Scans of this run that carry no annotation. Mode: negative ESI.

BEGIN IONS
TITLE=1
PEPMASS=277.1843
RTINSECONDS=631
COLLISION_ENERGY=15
79.959 5
80.967 1
128.006 1
146.940 1
153.131 1
154.025 1
170.036 1
259.134 1
264.985 1
277.185 100
END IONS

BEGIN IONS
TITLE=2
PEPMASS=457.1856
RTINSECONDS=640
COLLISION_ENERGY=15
263.083 14
360.178 9
373.187 19
374.187 11
419.214 100
420.215 17
421.207 40
422.209 19
429.942 20
457.188 75
END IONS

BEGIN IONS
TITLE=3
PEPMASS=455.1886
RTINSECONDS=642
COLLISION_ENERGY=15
80.964 20
127.116 2
373.186 5
385.797 2
419.211 100
420.120 4
420.218 26
421.209 9
421.226 2
455.188 84
END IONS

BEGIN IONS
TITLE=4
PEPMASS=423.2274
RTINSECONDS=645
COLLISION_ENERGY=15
80.965 28
81.966 2
82.961 11
90.965 2
223.096 3
227.131 2
292.092 2
356.248 2
365.357 2
423.227 100
END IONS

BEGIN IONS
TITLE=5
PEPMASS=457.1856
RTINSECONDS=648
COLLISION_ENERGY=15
80.964 18
265.112 21
332.052 20
345.035 10
373.188 46
419.210 100
420.214 47
421.203 11
421.211 29
457.189 74
END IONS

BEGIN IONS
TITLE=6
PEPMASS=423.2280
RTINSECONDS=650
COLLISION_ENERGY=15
80.965 30
82.961 12
88.971 1
128.116 1
155.145 1
242.044 2
293.084 1
351.279 1
351.376 1
423.227 100
END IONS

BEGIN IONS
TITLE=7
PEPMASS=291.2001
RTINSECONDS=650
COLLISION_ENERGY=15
79.957 5
291.200 100
END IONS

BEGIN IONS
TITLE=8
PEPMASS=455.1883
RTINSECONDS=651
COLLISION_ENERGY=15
80.955 3
80.965 21
227.135 6
288.092 5
378.660 6
419.211 100
420.045 4
420.215 16
421.214 15
455.189 49
END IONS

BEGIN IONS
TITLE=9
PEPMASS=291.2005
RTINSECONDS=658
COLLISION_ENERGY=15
79.957 7
81.953 1
84.040 1
96.960 6
134.133 1
163.115 1
196.189 1
232.040 1
232.748 1
291.201 100
END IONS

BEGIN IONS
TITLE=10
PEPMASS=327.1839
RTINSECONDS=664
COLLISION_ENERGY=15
119.049 27
120.053 13
171.007 5
183.012 86
184.015 83
185.008 55
185.017 20
186.011 10
198.032 9
327.182 100
END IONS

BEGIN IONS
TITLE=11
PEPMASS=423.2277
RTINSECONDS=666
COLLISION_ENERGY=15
80.965 21
81.964 1
82.961 10
82.968 1
132.961 1
224.766 1
227.127 3
228.132 3
323.194 1
423.228 100
END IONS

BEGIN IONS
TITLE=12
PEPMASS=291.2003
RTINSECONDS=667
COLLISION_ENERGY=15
79.957 10
96.960 34
97.126 1
98.955 1
149.142 1
178.883 1
282.005 1
291.200 100
END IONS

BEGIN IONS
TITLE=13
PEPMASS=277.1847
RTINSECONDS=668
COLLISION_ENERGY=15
74.919 27
185.218 35
200.100 20
202.839 18
277.185 100
END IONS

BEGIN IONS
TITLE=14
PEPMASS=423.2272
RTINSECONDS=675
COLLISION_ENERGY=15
80.964 11
82.960 7
96.993 10
166.189 8
197.142 6
220.248 5
227.131 7
323.180 6
354.773 5
423.227 100
END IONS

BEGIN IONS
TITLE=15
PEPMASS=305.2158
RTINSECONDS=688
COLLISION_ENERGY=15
79.957 3
95.948 2
96.960 2
155.145 1
183.025 3
191.768 2
208.002 2
274.881 2
288.849 2
305.216 100
END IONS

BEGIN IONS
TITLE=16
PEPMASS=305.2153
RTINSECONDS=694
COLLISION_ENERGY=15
79.956 8
80.078 1
98.087 1
106.982 1
172.858 1
196.847 1
223.812 2
270.872 1
303.273 1
305.216 100
END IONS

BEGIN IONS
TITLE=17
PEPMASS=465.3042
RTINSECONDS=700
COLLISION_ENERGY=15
96.960 4
97.042 4
111.091 3
148.977 2
169.135 2
185.978 4
371.824 2
400.746 3
448.320 3
465.305 100
END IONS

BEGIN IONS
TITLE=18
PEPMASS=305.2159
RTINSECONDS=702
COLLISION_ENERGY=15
79.957 4
305.216 100
END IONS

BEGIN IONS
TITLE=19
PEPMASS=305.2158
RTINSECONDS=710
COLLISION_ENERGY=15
79.956 3
208.207 1
215.036 2
215.894 1
250.936 1
259.847 2
267.798 1
276.064 1
287.151 1
305.216 100
END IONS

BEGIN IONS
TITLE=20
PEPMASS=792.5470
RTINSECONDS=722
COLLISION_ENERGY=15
283.243 19
283.253 21
283.266 80
284.247 30
284.269 100
303.232 20
327.233 69
328.236 46
790.540 21
792.549 87
END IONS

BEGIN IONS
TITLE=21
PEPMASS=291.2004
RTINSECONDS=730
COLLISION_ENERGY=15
79.959 2
106.061 2
163.043 3
174.204 6
216.067 2
220.868 2
234.922 2
236.911 2
279.067 2
291.200 100
END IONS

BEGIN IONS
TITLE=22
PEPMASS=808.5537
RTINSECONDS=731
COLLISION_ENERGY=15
259.241 4
279.233 10
283.265 42
284.268 12
303.232 86
304.238 22
305.249 26
522.318 10
708.192 8
808.551 100
END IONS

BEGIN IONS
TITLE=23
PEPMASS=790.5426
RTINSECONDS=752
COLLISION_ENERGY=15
253.221 21
283.244 20
283.267 100
284.268 30
303.235 36
309.281 21
327.233 66
328.232 27
329.247 56
790.547 83
END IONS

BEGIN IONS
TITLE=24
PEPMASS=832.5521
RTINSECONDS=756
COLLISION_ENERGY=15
283.245 23
283.265 32
284.245 5
284.269 5
327.233 29
329.244 5
522.323 5
636.240 4
800.422 5
832.557 100
END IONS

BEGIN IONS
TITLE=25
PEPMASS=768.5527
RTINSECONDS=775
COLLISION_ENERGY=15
259.242 10
279.234 19
283.264 41
284.268 38
303.233 80
304.237 37
305.249 100
306.247 11
306.254 10
768.553 91
END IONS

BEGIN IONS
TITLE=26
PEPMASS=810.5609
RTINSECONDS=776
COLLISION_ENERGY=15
279.234 9
283.264 49
284.267 29
303.234 60
304.236 43
304.242 22
305.248 18
766.536 10
767.556 11
810.559 100
END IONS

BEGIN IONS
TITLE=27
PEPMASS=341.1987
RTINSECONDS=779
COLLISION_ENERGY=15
119.050 29
120.054 6
183.013 100
184.016 62
185.008 49
185.017 20
186.015 9
199.034 5
240.077 6
341.197 81
END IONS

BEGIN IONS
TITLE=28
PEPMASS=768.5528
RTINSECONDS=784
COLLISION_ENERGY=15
279.234 15
281.250 12
283.266 100
284.264 35
303.235 58
304.235 52
305.250 67
306.253 56
309.279 19
768.553 98
END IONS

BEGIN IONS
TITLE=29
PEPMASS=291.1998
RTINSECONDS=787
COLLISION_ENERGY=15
96.960 4
148.932 3
227.273 5
272.996 3
291.199 100
END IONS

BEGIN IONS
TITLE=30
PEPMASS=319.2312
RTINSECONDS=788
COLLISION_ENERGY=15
79.956 4
129.000 1
132.054 1
168.071 1
178.993 1
253.891 1
262.009 1
298.242 2
319.231 100
END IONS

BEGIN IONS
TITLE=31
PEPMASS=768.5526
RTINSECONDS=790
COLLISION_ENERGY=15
279.233 45
281.248 9
283.265 85
284.267 38
303.233 50
304.236 26
305.249 85
306.251 16
723.498 11
768.552 100
END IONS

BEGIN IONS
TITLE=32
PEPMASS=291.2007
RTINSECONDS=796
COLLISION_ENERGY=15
79.955 1
79.958 6
96.959 4
98.954 2
177.059 2
206.235 1
225.224 2
274.993 2
277.218 3
291.200 100
END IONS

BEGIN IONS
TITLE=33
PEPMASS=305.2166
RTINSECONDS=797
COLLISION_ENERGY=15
79.957 4
305.216 100
END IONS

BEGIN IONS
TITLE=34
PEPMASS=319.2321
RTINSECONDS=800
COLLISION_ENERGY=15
79.957 5
319.232 100
END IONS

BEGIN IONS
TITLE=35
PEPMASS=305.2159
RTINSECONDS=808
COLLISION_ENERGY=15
79.957 6
86.976 1
102.973 1
118.964 1
121.907 1
130.966 5
146.962 1
167.107 2
174.956 2
305.216 100
END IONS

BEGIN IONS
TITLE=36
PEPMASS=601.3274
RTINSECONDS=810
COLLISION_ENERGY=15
78.958 12
152.996 46
241.012 34
242.015 14
283.265 59
284.268 100
285.271 20
315.050 10
316.052 10
601.328 88
END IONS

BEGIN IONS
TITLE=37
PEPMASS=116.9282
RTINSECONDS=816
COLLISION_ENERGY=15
87.967 13
99.926 100
100.924 24
116.930 64
END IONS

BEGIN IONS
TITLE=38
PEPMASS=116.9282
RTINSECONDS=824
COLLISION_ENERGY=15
73.249 19
73.843 18
99.926 100
100.926 32
116.928 43
END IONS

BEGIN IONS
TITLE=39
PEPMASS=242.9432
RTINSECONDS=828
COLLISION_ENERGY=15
84.937 44
130.966 83
135.916 49
151.897 57
151.916 100
164.895 49
205.827 43
208.862 57
224.860 63
227.874 57
END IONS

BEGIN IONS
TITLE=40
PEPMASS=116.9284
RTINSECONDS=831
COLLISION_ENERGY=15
99.927 100
END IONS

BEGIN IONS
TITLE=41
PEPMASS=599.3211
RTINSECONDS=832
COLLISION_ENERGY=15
130.967 13
174.957 14
241.011 30
283.259 14
283.268 36
310.775 15
315.051 18
373.766 12
537.209 18
599.326 100
END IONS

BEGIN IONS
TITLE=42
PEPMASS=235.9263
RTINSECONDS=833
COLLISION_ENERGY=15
58.951 27
100.934 48
100.944 95
101.941 24
102.949 100
130.909 35
131.898 66
149.908 95
160.891 39
219.859 63
END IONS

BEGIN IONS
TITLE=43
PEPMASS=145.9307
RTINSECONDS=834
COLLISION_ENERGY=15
53.100 30
57.090 46
63.497 78
65.809 24
81.219 100
119.978 34
132.490 31
END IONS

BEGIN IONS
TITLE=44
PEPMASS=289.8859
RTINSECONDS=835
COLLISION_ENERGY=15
51.930 47
105.874 47
208.868 97
209.873 100
210.873 76
225.874 42
226.878 92
227.849 55
227.882 74
244.888 68
END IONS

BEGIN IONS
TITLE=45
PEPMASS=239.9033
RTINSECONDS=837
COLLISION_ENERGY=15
132.903 34
135.905 26
148.900 39
150.914 100
161.944 44
174.956 38
176.101 37
207.858 36
221.834 20
222.861 44
END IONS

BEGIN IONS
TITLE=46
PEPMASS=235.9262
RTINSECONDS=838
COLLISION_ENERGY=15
101.937 26
101.942 100
102.947 20
129.901 67
130.909 16
131.898 21
148.900 23
174.897 16
190.930 39
221.870 24
END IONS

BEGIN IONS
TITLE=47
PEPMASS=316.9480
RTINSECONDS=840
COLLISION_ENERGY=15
136.922 74
152.871 59
152.916 59
207.878 41
208.865 100
226.875 76
227.882 50
228.894 58
237.980 43
273.883 65
END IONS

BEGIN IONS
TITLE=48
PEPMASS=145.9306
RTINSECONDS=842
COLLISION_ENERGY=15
53.600 28
56.707 26
70.158 41
86.326 52
113.034 100
115.695 28
121.309 59
132.738 30
136.298 35
END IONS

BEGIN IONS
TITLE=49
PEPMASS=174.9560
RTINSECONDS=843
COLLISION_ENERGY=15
86.977 100
119.247 90
146.960 50
END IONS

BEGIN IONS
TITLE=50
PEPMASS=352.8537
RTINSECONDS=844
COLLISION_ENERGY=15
102.949 56
132.905 42
149.909 67
151.923 100
195.919 22
206.852 91
220.842 31
239.904 53
250.843 25
286.847 25
END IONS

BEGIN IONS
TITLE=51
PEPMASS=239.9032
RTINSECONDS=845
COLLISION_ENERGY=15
51.061 48
94.980 51
130.967 79
131.898 38
132.905 52
136.091 79
146.964 33
148.897 72
150.915 100
161.894 37
END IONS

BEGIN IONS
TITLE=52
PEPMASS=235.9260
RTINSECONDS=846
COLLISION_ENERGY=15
100.930 27
102.948 100
102.952 32
131.894 27
146.932 37
151.924 27
158.895 39
218.862 46
219.862 24
221.854 27
END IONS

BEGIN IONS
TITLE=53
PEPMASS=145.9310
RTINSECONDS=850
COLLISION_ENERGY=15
85.671 75
89.161 57
95.694 53
140.193 82
143.801 100
END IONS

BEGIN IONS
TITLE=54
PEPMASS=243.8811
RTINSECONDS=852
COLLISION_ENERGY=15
86.976 27
130.966 24
144.906 14
146.962 18
152.911 14
165.055 28
166.867 18
178.899 19
207.861 25
208.868 100
END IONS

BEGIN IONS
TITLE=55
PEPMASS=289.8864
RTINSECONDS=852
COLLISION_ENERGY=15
160.892 38
165.902 41
207.859 66
208.868 83
209.872 100
211.874 33
226.876 49
227.848 60
227.888 64
245.860 59
END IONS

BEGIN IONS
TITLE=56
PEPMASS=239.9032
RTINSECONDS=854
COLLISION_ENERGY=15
130.968 41
131.897 36
148.900 48
149.908 53
150.915 100
151.897 52
168.892 43
224.862 37
230.089 36
237.900 58
END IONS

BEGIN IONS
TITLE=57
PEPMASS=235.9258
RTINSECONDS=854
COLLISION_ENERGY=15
99.927 55
100.933 34
101.941 100
102.946 27
102.950 82
146.937 90
160.889 29
217.907 44
219.862 37
220.856 26
END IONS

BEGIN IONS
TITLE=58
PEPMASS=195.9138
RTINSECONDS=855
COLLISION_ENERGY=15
156.175 68
173.333 100
178.876 100
END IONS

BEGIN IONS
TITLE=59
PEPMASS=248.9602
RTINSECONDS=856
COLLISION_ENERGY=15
115.935 79
136.923 79
147.892 100
END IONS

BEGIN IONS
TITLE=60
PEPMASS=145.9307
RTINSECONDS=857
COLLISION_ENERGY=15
50.087 100
67.647 14
71.453 16
108.203 10
118.966 22
135.761 25
136.547 29
144.337 34
END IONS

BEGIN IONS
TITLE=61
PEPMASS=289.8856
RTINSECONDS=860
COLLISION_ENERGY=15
145.898 51
196.906 56
207.861 49
208.863 48
225.866 40
227.849 47
227.885 100
229.889 44
246.885 39
265.160 53
END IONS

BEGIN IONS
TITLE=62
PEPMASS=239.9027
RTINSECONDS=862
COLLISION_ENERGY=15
79.054 34
130.967 100
132.903 45
150.897 39
151.895 45
163.052 22
168.923 31
170.922 32
211.785 32
224.886 36
END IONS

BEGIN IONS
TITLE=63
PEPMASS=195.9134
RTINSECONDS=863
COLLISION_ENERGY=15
152.896 100
END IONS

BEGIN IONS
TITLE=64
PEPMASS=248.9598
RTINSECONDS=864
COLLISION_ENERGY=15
114.940 58
149.890 48
152.915 84
156.893 90
166.867 61
187.886 100
203.822 65
END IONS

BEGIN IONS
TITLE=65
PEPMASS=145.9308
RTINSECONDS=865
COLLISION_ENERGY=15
62.832 86
68.535 100
69.679 57
82.204 43
85.567 54
103.929 54
118.968 51
140.978 40
END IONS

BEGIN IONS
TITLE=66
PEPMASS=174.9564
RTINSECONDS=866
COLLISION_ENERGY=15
130.968 100
END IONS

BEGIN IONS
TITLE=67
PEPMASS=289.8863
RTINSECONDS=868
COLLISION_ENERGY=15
116.934 55
147.896 74
208.864 100
225.851 69
225.869 79
227.848 100
227.886 48
244.889 71
245.871 64
263.877 52
END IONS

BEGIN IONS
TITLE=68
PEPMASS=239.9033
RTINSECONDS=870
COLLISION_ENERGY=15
132.904 29
145.890 39
148.901 100
150.916 40
151.922 23
156.050 28
162.058 34
162.894 29
220.856 30
222.858 59
END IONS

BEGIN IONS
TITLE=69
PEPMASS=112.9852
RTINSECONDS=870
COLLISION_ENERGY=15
56.208 100
END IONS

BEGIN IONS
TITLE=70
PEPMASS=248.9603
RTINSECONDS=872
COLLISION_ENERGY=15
154.899 67
180.907 71
180.922 62
185.887 100
END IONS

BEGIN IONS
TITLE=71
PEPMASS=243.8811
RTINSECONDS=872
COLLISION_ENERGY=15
90.968 28
130.967 28
155.888 39
187.005 27
193.880 39
207.856 33
207.860 100
224.861 55
226.877 51
227.861 31
END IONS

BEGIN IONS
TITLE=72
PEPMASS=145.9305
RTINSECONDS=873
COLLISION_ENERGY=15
78.078 38
87.121 89
88.999 51
99.927 100
END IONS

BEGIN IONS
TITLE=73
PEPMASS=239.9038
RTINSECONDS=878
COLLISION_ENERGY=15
130.966 48
148.899 85
152.920 35
162.893 100
163.015 40
195.821 40
203.825 35
220.996 60
222.858 54
231.849 34
END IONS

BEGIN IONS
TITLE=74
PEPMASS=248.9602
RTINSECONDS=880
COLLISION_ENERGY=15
88.853 67
147.893 44
180.912 89
185.888 100
END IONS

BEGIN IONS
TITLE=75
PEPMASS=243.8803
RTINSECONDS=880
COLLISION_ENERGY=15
76.968 48
132.050 88
147.888 85
154.910 42
208.874 45
210.852 48
225.872 42
226.852 58
229.829 100
END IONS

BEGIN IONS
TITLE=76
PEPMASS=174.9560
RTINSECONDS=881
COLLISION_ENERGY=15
130.963 76
153.110 76
155.951 100
156.091 79
159.889 90
165.072 66
END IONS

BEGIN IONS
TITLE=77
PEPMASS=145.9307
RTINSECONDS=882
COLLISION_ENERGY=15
139.322 100
END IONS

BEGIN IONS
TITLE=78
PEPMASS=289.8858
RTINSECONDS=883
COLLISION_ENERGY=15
152.900 54
225.870 47
225.894 54
226.873 47
226.882 56
227.863 66
227.887 96
229.877 100
243.882 49
244.877 41
END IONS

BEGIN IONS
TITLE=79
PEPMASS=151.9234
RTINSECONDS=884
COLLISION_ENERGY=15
137.918 100
END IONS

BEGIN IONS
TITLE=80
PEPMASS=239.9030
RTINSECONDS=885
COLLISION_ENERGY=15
67.098 24
77.939 31
78.958 24
130.026 56
131.896 37
146.961 29
148.900 21
150.908 18
150.916 100
151.914 22
END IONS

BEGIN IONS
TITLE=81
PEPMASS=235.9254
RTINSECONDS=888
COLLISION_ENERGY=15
94.980 35
102.950 78
122.933 33
131.897 48
143.898 83
146.937 52
156.894 39
158.892 33
218.856 33
218.867 100
END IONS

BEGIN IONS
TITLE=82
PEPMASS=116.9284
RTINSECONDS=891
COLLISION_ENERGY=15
99.927 100
END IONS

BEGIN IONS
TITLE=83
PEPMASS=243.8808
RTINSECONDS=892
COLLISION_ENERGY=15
97.933 32
102.971 52
116.042 65
207.859 60
210.864 60
210.869 65
225.868 100
END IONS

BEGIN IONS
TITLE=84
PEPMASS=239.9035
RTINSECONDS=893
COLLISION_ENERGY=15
86.974 75
132.905 91
146.126 50
149.906 88
151.147 50
162.846 83
164.793 51
191.078 42
195.090 72
222.861 100
END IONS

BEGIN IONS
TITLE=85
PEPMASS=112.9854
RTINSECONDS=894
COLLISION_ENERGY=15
79.277 100
END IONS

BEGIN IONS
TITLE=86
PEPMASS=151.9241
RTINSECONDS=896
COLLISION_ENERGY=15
116.950 100
END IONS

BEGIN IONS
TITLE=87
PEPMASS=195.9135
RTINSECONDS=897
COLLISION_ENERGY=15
134.920 100
END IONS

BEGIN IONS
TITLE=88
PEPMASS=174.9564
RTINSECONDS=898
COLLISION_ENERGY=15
136.935 35
151.090 26
159.892 46
170.134 100
END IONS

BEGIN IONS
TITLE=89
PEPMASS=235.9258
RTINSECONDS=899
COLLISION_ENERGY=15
102.948 100
144.891 19
146.939 55
148.903 16
149.903 21
150.195 16
159.895 35
161.910 17
178.902 16
220.860 19
END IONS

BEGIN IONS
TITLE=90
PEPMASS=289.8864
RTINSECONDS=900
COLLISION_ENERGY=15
136.936 61
138.935 39
192.896 38
207.860 49
211.865 48
226.875 85
227.863 38
227.884 100
229.877 36
230.871 39
END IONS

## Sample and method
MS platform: Waters SYNAPT G2-S
